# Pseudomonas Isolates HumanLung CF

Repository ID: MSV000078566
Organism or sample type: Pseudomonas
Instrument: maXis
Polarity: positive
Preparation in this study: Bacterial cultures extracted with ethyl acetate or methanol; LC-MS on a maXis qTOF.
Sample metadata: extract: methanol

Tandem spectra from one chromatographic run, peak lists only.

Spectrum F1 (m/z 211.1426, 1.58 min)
# peak_mz,rel_int
98.057,7
98.099,7
102.940,6
114.087,6
120.054,5
125.985,6
138.125,5
142.074,6
147.050,5
149.055,8
150.926,6
152.109,5
152.949,6
153.028,6
159.065,5
161.028,7
166.138,7
169.989,6
175.117,8
183.146,10
209.124,12
211.145,100

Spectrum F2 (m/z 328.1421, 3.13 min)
# peak_mz,rel_int
215.959,10
219.045,11
238.113,18
239.121,18
245.120,10
250.108,10
252.126,10
259.116,25
267.053,11
267.147,10
267.265,12
268.117,34
278.123,10
285.278,26
288.149,11
296.141,10
299.136,12
303.291,14
310.131,45
311.135,20
326.123,13
328.142,100

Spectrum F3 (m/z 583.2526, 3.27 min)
# peak_mz,rel_int
195.092,5
250.136,6
251.114,11
265.132,8
278.096,5
281.146,7
304.116,15
305.116,8
307.174,7
319.136,9
343.132,10
374.144,16
402.181,21
403.179,10
454.268,5
493.218,5
495.199,5
509.241,6
521.251,5
568.233,18
569.241,8
583.255,100

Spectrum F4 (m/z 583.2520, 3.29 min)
# peak_mz,rel_int
113.885,3
276.126,3
280.144,4
281.157,4
295.088,3
304.116,10
307.162,4
344.131,4
353.207,3
357.125,3
385.150,3
402.176,7
509.213,4
511.223,4
521.313,3
522.272,4
524.242,5
566.225,3
568.232,12
569.234,3
580.957,3
583.254,100

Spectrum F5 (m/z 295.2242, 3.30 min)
# peak_mz,rel_int
80.096,6
120.016,8
129.991,8
141.113,6
141.972,6
159.891,8
160.134,100
161.136,7
162.141,6
210.128,6
212.099,10
217.156,7
229.061,9
237.098,7
239.272,7
247.053,7
252.999,9
254.949,7
257.248,8
293.170,6
293.209,10
293.243,34

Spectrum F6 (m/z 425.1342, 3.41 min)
# peak_mz,rel_int
140.072,6
166.055,6
193.085,7
264.077,7
266.020,6
283.232,7
331.214,7
335.756,9
340.376,7
341.824,8
354.127,7
364.802,7
365.027,7
378.464,7
387.157,7
392.034,7
395.976,10
402.104,7
403.346,8
423.173,8
423.274,10
425.137,100

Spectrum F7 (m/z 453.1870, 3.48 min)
# peak_mz,rel_int
111.091,6
129.056,7
150.931,6
186.991,6
233.007,6
237.135,5
258.727,6
275.125,6
302.291,5
312.055,5
316.107,7
318.165,6
319.117,6
342.966,6
368.086,6
371.138,6
389.082,7
407.935,6
409.677,5
442.259,7
451.217,9
453.188,100

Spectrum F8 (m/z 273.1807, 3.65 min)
# peak_mz,rel_int
73.990,5
116.104,7
119.085,5
140.969,5
146.963,6
153.927,6
158.120,7
158.964,5
176.969,6
184.080,6
190.050,6
191.851,7
192.938,5
195.145,7
207.010,5
228.029,6
235.131,10
239.115,5
265.145,5
271.075,6
271.189,11
273.183,100

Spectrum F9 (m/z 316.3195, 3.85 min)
# peak_mz,rel_int
68.992,4
106.084,4
136.928,4
149.828,4
150.928,3
169.126,5
177.083,3
204.046,4
205.932,3
210.968,4
220.213,3
226.965,4
236.262,4
238.061,5
250.149,3
266.280,3
277.151,3
279.059,4
299.303,4
308.742,5
314.220,3
316.320,100

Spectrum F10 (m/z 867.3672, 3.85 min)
# peak_mz,rel_int
207.772,3
241.134,2
270.122,2
286.271,2
308.882,2
311.259,14
312.265,4
437.199,3
438.187,2
443.293,2
452.276,10
453.166,100
453.278,4
454.171,25
454.268,2
455.172,13
456.171,5
458.165,2
460.036,2
496.250,2
513.217,2
773.089,2

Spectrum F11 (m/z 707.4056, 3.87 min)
# peak_mz,rel_int
226.122,6
278.797,8
291.122,5
293.207,6
294.210,7
307.244,5
370.736,7
398.887,8
435.818,5
437.086,5
437.191,100
438.198,19
439.200,16
455.142,5
467.897,7
488.893,5
499.900,6
502.929,7
610.318,6
629.060,5
671.815,6
687.782,7

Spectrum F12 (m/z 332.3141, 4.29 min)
# peak_mz,rel_int
99.862,2
118.100,2
122.082,3
126.025,2
132.852,2
132.987,2
191.959,2
195.851,2
199.255,2
254.727,2
258.987,3
262.195,2
276.341,2
279.745,2
279.921,2
284.294,13
285.128,2
285.295,2
286.305,2
313.892,2
330.227,2
332.315,100

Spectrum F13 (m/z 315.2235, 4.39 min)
# peak_mz,rel_int
52.078,7
149.025,8
149.064,7
162.055,7
165.085,9
185.013,8
188.100,9
207.030,7
211.101,7
219.786,10
257.187,9
257.938,7
262.821,9
264.938,8
268.933,10
275.971,7
283.893,9
298.304,8
301.299,8
309.768,12
313.209,21
315.226,100

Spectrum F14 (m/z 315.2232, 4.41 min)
# peak_mz,rel_int
56.927,6
158.999,5
159.065,5
179.925,8
221.956,5
223.067,5
223.167,6
244.265,6
245.788,7
253.205,6
254.035,6
257.194,6
273.047,6
276.893,6
283.059,5
291.106,5
295.228,7
296.295,6
296.323,6
313.153,6
313.210,6
315.227,100

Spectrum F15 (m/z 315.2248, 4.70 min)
# peak_mz,rel_int
112.038,5
149.059,5
164.870,4
176.940,5
185.939,5
202.044,4
238.186,5
241.214,5
254.148,4
269.056,6
274.217,5
275.887,4
276.952,5
289.908,4
305.353,4
312.163,4
312.807,7
313.106,4
313.209,17
313.237,12
313.275,6
315.226,100

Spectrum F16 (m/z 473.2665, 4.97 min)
# peak_mz,rel_int
183.163,10
195.007,20
225.996,8
227.179,8
257.250,9
270.936,9
290.950,9
305.854,8
313.272,28
353.249,11
353.299,11
364.976,11
382.963,8
415.223,33
416.225,12
417.029,10
433.233,100
434.231,8
434.771,10
436.237,8
443.227,10
463.238,10

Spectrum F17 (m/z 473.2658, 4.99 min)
# peak_mz,rel_int
118.890,12
125.091,14
139.870,16
176.993,14
194.998,17
209.004,14
262.926,12
297.144,12
313.271,64
331.213,13
335.252,12
375.327,12
399.960,11
415.228,26
426.263,12
431.184,17
433.232,100
434.236,25
449.686,16
452.247,14
452.759,12
470.659,16

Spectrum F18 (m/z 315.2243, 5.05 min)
# peak_mz,rel_int
84.083,5
88.929,5
99.080,6
107.843,6
180.895,6
195.951,5
214.925,7
214.989,6
220.905,5
230.880,7
245.037,5
251.264,6
262.975,5
268.209,5
272.159,5
283.913,6
289.214,6
298.350,5
313.159,7
313.209,12
315.225,100

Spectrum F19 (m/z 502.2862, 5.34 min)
# peak_mz,rel_int
96.865,3
120.971,7
165.165,3
168.989,4
191.177,4
195.000,7
269.214,5
339.290,16
340.293,6
361.335,4
379.278,4
434.114,3
441.237,11
442.243,5
457.226,7
459.246,41
460.250,16
475.212,5
476.215,3
477.758,3
484.277,3
502.290,100

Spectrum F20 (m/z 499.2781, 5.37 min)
# peak_mz,rel_int
164.006,13
165.017,6
184.075,7
195.004,22
290.933,7
299.142,6
308.977,6
333.213,6
339.289,46
340.294,15
357.239,6
379.282,9
402.181,6
441.240,26
457.197,26
459.247,100
460.250,10
475.213,10
477.760,9
478.764,7
481.325,7
499.284,30

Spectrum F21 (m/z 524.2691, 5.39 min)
# peak_mz,rel_int
106.027,10
124.938,8
140.067,7
149.130,7
167.982,9
250.125,7
309.138,9
322.399,9
327.381,7
368.148,7
393.782,7
414.216,8
421.206,8
424.148,7
434.653,7
463.223,23
464.218,12
481.221,10
486.162,7
499.545,9
502.538,7
524.271,100

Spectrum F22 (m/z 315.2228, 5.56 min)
# peak_mz,rel_int
107.968,5
128.894,5
141.106,6
171.002,6
174.002,6
194.959,5
196.948,6
205.080,7
212.178,5
221.166,5
227.840,6
232.899,6
244.748,7
249.185,6
258.271,7
258.939,7
260.315,6
260.931,8
269.910,10
279.350,7
313.214,24
315.226,100

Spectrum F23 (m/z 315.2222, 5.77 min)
# peak_mz,rel_int
95.086,5
104.863,4
105.034,4
118.936,4
125.847,4
137.969,5
227.937,4
244.913,4
251.909,5
253.263,4
258.127,6
259.279,4
274.318,4
276.956,4
280.222,4
295.203,6
297.133,4
305.978,4
313.204,16
313.229,5
313.273,6
315.226,100

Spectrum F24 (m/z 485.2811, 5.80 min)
# peak_mz,rel_int
95.004,6
98.984,7
109.100,15
155.015,11
173.025,7
262.870,6
299.835,7
313.045,7
313.273,100
314.280,22
314.338,6
319.133,8
366.159,7
393.243,10
419.246,7
426.196,7
428.841,8
436.494,7
449.269,24
450.281,7
467.270,14
482.262,10

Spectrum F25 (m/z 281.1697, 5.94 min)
# peak_mz,rel_int
51.016,6
73.944,7
141.137,7
165.124,6
167.065,8
191.180,7
195.123,7
209.935,8
210.957,8
215.869,9
219.996,9
224.092,7
230.938,7
237.227,6
241.073,6
248.723,6
258.080,7
277.100,6
278.101,6
279.106,8
279.137,8
281.171,100

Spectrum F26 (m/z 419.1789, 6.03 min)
# peak_mz,rel_int
96.920,7
133.066,7
149.030,12
179.094,7
226.917,9
228.983,8
232.847,11
264.958,8
266.028,13
292.953,8
308.111,11
329.188,11
355.328,9
356.943,8
361.143,10
372.940,8
378.750,13
416.308,14
417.145,9
417.256,7
417.298,8
419.184,100

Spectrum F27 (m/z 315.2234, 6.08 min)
# peak_mz,rel_int
132.974,8
135.002,7
136.008,7
153.090,6
155.857,6
163.100,7
198.178,7
213.083,6
221.788,6
230.896,6
232.926,9
250.997,5
254.159,6
265.058,6
277.163,6
295.230,7
296.345,6
313.150,6
313.205,15
313.312,7
313.375,8
315.226,100

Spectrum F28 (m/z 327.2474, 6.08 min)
# peak_mz,rel_int
97.996,7
121.013,8
172.008,8
218.182,8
261.144,8
263.861,7
266.031,7
268.278,7
285.276,9
298.255,7
302.749,6
303.182,5
307.943,6
323.959,6
324.676,6
325.160,5
327.250,100

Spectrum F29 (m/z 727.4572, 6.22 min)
# peak_mz,rel_int
141.051,3
184.077,3
200.101,4
246.107,3
246.197,4
276.953,3
337.819,3
366.835,3
369.943,3
392.961,3
468.883,3
588.906,3
589.515,6
590.521,3
598.345,3
636.934,3
640.403,4
657.371,3
681.576,3
702.538,3
706.483,3
727.461,100

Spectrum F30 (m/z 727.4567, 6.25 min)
# peak_mz,rel_int
133.088,2
172.104,2
291.924,2
349.113,2
464.246,2
494.116,2
560.420,2
567.948,2
588.202,2
589.517,4
618.174,2
621.155,2
646.136,2
650.112,2
657.815,2
669.162,2
674.329,2
686.150,2
708.230,2
724.498,3
725.517,2
727.458,100
